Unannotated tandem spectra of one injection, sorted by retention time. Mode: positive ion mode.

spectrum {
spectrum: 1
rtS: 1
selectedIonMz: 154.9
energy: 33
mass/charge | Abund
155.1 | 740
137.9 | 743
136.9 | 10000
135.8 | 4849
127.0 | 448
125.9 | 482
122.8 | 618
110.0 | 795
109.0 | 1527
94.8 | 447
}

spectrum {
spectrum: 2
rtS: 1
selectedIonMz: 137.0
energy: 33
mass/charge | Abund
136.9 | 337
118.8 | 10000
}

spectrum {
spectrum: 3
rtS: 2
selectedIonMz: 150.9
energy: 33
mass/charge | Abund
151.1 | 2112
132.9 | 10000
131.9 | 1821
131.1 | 269
123.0 | 5269
122.0 | 695
118.0 | 202
109.0 | 255
107.0 | 223
}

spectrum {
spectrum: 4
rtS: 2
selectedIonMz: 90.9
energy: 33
mass/charge | Abund
90.9 | 10000
74.0 | 182
72.9 | 778
}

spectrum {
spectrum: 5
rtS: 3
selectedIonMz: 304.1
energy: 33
mass/charge | Abund
286.9 | 10000
286.1 | 1394
199.1 | 2079
111.0 | 218
}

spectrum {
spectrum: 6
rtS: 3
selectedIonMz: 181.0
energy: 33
mass/charge | Abund
163.9 | 335
163.1 | 3345
162.0 | 671
161.0 | 233
135.0 | 2328
134.0 | 10000
133.0 | 6533
132.2 | 562
}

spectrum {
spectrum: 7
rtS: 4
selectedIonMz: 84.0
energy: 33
mass/charge | Abund
83.8 | 10000
82.9 | 533
}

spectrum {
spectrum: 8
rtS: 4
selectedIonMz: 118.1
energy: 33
mass/charge | Abund
118.0 | 10000
101.0 | 323
100.0 | 567
98.9 | 208
90.9 | 102
84.9 | 222
74.9 | 306
74.0 | 148
72.9 | 65
72.0 | 492
}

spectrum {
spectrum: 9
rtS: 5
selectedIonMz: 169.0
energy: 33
mass/charge | Abund
152.1 | 1805
151.1 | 6040
150.0 | 2991
141.0 | 10000
139.9 | 952
133.0 | 270
125.0 | 230
123.0 | 756
122.0 | 736
85.0 | 232
}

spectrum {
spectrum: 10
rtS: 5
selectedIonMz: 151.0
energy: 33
mass/charge | Abund
151.0 | 3142
134.0 | 320
132.8 | 4663
131.8 | 4373
124.1 | 743
123.0 | 10000
122.1 | 1488
109.0 | 389
106.9 | 530
89.0 | 372
}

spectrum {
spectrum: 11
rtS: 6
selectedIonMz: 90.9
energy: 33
mass/charge | Abund
90.9 | 10000
73.9 | 196
72.9 | 861
61.9 | 395
}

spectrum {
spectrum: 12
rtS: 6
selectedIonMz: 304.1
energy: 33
mass/charge | Abund
286.9 | 10000
286.1 | 1121
199.2 | 1855
}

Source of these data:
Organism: Nicotiana tabacum
Strain: White Burley
Method: LC-MS positive ion mode, Thermo LTQ
Material: leaf
Project: M-CMV infected Nicotiana tabacum
